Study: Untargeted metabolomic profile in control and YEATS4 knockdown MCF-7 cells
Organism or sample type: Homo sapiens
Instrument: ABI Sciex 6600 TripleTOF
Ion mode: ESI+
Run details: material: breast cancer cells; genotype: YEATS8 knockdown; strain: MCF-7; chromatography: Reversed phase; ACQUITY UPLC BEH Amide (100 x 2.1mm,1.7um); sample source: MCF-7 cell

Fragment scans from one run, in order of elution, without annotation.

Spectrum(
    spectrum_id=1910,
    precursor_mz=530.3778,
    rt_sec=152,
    Mz=np.array([530.383, 528.743, 487.260, 471.302, 441.253, 400.168, 395.079, 389.296, 304.042, 263.008, 209.104, 200.831, 149.020, 136.065, 113.134, 111.122, 104.107, 98.981, 86.100, 72.082]),
    intensity=np.array([47, 3, 4, 100, 3, 3, 3, 4, 3, 3, 3, 3, 3, 4, 3, 4, 4, 3, 8, 4])
)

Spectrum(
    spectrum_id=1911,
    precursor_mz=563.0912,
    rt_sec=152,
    Mz=np.array([545.149, 530.383, 527.125, 471.305, 437.077, 413.076, 395.071, 394.057, 393.857, 337.025, 319.008, 301.050, 283.033, 263.019, 235.007, 223.013, 211.009, 191.981, 152.833, 150.963, 146.985, 110.974]),
    intensity=np.array([5, 21, 80, 25, 5, 5, 100, 5, 5, 5, 49, 5, 34, 5, 5, 5, 12, 2, 2, 2, 2, 7])
)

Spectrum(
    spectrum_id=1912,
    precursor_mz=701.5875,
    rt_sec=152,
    Mz=np.array([701.589, 184.078, 86.098]),
    intensity=np.array([14, 100, 2])
)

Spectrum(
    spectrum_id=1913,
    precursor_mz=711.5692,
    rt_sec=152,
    Mz=np.array([711.563, 701.589, 683.592, 652.498, 528.494, 267.076, 184.080, 86.100]),
    intensity=np.array([100, 42, 5, 57, 9, 3, 95, 6])
)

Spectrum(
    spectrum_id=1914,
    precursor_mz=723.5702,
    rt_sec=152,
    Mz=np.array([723.569, 721.321, 711.571, 664.496, 652.494, 540.499, 86.098]),
    intensity=np.array([100, 1, 3, 27, 2, 5, 3])
)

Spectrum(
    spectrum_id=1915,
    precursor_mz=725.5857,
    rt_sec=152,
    Mz=np.array([725.589, 723.569, 666.512, 664.496, 542.504, 86.097]),
    intensity=np.array([100, 16, 29, 4, 5, 3])
)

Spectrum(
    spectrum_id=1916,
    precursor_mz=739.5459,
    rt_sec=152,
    Mz=np.array([739.556, 725.585, 680.454, 666.508, 542.507]),
    intensity=np.array([26, 100, 12, 58, 8])
)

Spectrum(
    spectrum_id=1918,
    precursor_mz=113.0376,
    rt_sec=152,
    Mz=np.array([113.040, 96.012, 95.028, 80.053, 70.031, 69.010, 68.015, 67.032, 53.005, 44.014, 43.019, 42.036, 41.042, 40.021]),
    intensity=np.array([10, 100, 15, 3, 68, 2, 17, 5, 5, 2, 14, 11, 2, 27])
)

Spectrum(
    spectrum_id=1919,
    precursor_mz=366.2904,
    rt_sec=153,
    Mz=np.array([355.036, 336.184, 328.886, 314.848, 313.097, 293.132, 274.853, 272.790, 247.295, 246.282, 245.200, 243.062, 205.987, 162.102, 149.026, 142.032, 135.089, 113.037, 96.014, 70.032, 53.007, 44.051]),
    intensity=np.array([25, 25, 25, 25, 25, 50, 25, 25, 21, 21, 21, 21, 25, 25, 25, 50, 25, 25, 50, 75, 25, 100])
)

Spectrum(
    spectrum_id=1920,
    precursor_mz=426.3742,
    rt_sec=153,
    Mz=np.array([426.378, 367.297, 311.230, 297.210, 283.205, 269.190, 265.262, 255.172, 247.253, 241.150, 144.106, 103.042, 85.030, 81.070, 60.082]),
    intensity=np.array([100, 9, 3, 2, 3, 3, 5, 4, 3, 2, 7, 2, 90, 2, 16])
)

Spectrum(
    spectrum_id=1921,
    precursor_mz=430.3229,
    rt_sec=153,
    Mz=np.array([426.372, 371.253, 367.297, 295.096, 283.205, 265.260, 186.193, 146.983, 86.100, 85.031]),
    intensity=np.array([47, 100, 4, 4, 4, 4, 4, 4, 29, 9])
)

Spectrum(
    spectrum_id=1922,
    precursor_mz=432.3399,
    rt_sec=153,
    Mz=np.array([432.342, 430.331, 373.257, 371.251, 210.195, 189.787, 185.092, 184.080, 166.066, 165.035, 137.065, 136.070, 133.088, 125.001, 111.126, 95.090, 89.063, 86.098, 81.075, 71.077, 60.081, 43.042]),
    intensity=np.array([100, 6, 4, 12, 2, 2, 2, 31, 4, 2, 2, 2, 2, 26, 2, 2, 4, 23, 2, 2, 7, 2])
)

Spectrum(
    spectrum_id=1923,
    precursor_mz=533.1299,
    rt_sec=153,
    Mz=np.array([447.130, 432.339, 289.051, 246.046, 184.088, 143.017, 89.011, 87.981]),
    intensity=np.array([4, 12, 100, 10, 4, 4, 4, 12])
)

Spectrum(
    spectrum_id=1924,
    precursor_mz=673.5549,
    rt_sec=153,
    Mz=np.array([673.558, 655.535, 615.383, 614.366, 289.056, 184.078, 104.112]),
    intensity=np.array([14, 3, 3, 3, 5, 100, 3])
)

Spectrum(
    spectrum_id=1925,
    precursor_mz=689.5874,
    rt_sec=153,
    Mz=np.array([689.595, 671.601, 184.080]),
    intensity=np.array([24, 2, 100])
)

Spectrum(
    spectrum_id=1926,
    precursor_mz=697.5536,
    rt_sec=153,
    Mz=np.array([697.560, 689.591, 638.477, 514.483, 184.080, 86.098]),
    intensity=np.array([100, 3, 44, 9, 7, 5])
)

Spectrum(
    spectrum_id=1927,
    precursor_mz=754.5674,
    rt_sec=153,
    Mz=np.array([754.564, 697.560, 696.543, 695.487, 638.477, 571.490, 514.476, 511.128, 510.315, 498.319, 184.082, 146.992, 111.037, 86.097]),
    intensity=np.array([100, 60, 2, 15, 36, 6, 10, 2, 2, 2, 2, 2, 2, 3])
)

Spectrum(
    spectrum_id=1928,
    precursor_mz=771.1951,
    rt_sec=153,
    Mz=np.array([754.571, 695.498, 545.129, 527.116, 494.703, 395.068, 267.066]),
    intensity=np.array([31, 7, 7, 100, 3, 18, 3])
)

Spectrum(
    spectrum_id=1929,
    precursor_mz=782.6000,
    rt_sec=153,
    Mz=np.array([782.603, 771.536, 771.196, 724.582, 723.520, 538.613, 538.362, 527.112, 395.068, 387.999, 306.800, 277.701, 273.824, 268.066, 263.056, 262.054, 201.773, 184.084, 146.988, 121.130, 118.110, 105.938]),
    intensity=np.array([100, 10, 10, 14, 10, 7, 7, 27, 10, 7, 3, 3, 3, 3, 3, 7, 3, 14, 3, 3, 3, 3])
)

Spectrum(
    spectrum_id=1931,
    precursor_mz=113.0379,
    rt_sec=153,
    Mz=np.array([113.035, 96.010, 95.028, 70.031, 68.015, 67.032, 53.003, 44.016, 43.019, 42.035, 40.019]),
    intensity=np.array([9, 73, 11, 100, 23, 3, 7, 5, 23, 18, 23])
)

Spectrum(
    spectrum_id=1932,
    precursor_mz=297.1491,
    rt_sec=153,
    Mz=np.array([238.113, 175.077, 174.065, 154.050, 144.051, 136.068, 124.091, 123.080, 122.072, 120.082, 113.034, 101.075, 96.009, 88.023, 87.097, 86.907, 82.055, 81.045, 70.030, 68.015, 67.889, 53.963]),
    intensity=np.array([41, 10, 10, 10, 24, 10, 24, 100, 15, 15, 5, 5, 20, 5, 5, 10, 20, 10, 15, 5, 5, 5])
)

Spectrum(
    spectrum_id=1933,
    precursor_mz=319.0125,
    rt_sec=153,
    Mz=np.array([223.009, 211.009, 190.166, 188.043, 182.095, 172.932, 168.992, 161.131, 150.984, 148.072, 144.052, 137.136, 124.118, 123.082, 117.060, 112.993, 110.980, 107.085, 103.045, 98.978, 60.990, 58.997]),
    intensity=np.array([23, 46, 11, 11, 11, 11, 23, 11, 77, 11, 11, 11, 11, 23, 11, 11, 100, 23, 11, 34, 11, 11])
)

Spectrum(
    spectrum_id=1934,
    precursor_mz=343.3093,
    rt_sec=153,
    Mz=np.array([240.239, 183.187, 98.922, 95.087]),
    intensity=np.array([100, 3, 3, 3])
)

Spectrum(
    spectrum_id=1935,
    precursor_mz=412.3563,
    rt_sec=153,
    Mz=np.array([412.360, 240.243, 222.992, 220.181, 212.822, 191.819, 185.039, 157.056, 153.131, 149.140, 147.079, 144.104, 139.123, 136.065, 132.890, 121.105, 111.077, 85.030, 73.967, 60.086, 47.934, 44.050]),
    intensity=np.array([51, 54, 5, 5, 5, 10, 5, 5, 10, 5, 5, 5, 5, 5, 5, 5, 5, 100, 5, 5, 5, 5])
)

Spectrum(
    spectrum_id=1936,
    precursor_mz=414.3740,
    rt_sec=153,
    Mz=np.array([414.374, 412.357, 371.262, 355.306, 279.103, 271.281, 253.265, 223.196, 151.009, 144.103, 137.137, 136.066, 123.116, 109.109, 97.096, 85.031, 80.115, 75.945, 70.069, 61.992, 60.082, 57.071]),
    intensity=np.array([90, 6, 6, 15, 20, 3, 3, 3, 3, 6, 3, 31, 3, 3, 3, 100, 3, 3, 3, 3, 12, 3])
)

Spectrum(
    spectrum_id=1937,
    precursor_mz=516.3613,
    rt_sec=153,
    Mz=np.array([516.368, 473.314, 459.279, 457.294, 414.377, 279.110, 269.968, 257.084, 233.062, 210.809, 185.119, 176.996, 146.007, 136.066, 116.070, 113.023, 107.885, 85.035, 76.990, 60.914, 50.989, 41.039]),
    intensity=np.array([40, 100, 27, 40, 54, 27, 13, 13, 13, 13, 13, 13, 27, 13, 13, 13, 13, 13, 13, 27, 13, 13])
)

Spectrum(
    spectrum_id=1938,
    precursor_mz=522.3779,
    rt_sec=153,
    Mz=np.array([522.374, 504.367, 184.078, 86.101]),
    intensity=np.array([5, 3, 100, 2])
)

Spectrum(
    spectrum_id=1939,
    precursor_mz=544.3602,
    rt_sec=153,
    Mz=np.array([544.355, 485.280, 339.297, 184.078, 146.988, 86.098]),
    intensity=np.array([12, 12, 3, 100, 4, 6])
)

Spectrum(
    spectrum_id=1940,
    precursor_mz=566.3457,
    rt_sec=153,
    Mz=np.array([566.352, 544.362, 530.101, 528.126, 526.342, 507.278, 485.292, 396.074, 395.074, 322.023, 267.076, 264.025, 263.030, 224.005, 220.938, 184.078, 183.073, 146.978, 104.109, 103.043, 86.101, 66.923]),
    intensity=np.array([38, 30, 15, 15, 15, 57, 30, 15, 15, 15, 15, 8, 8, 8, 8, 100, 8, 15, 8, 8, 15, 8])
)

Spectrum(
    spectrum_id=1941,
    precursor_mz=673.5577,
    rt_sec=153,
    Mz=np.array([673.551, 655.564, 184.076, 86.098]),
    intensity=np.array([13, 2, 100, 2])
)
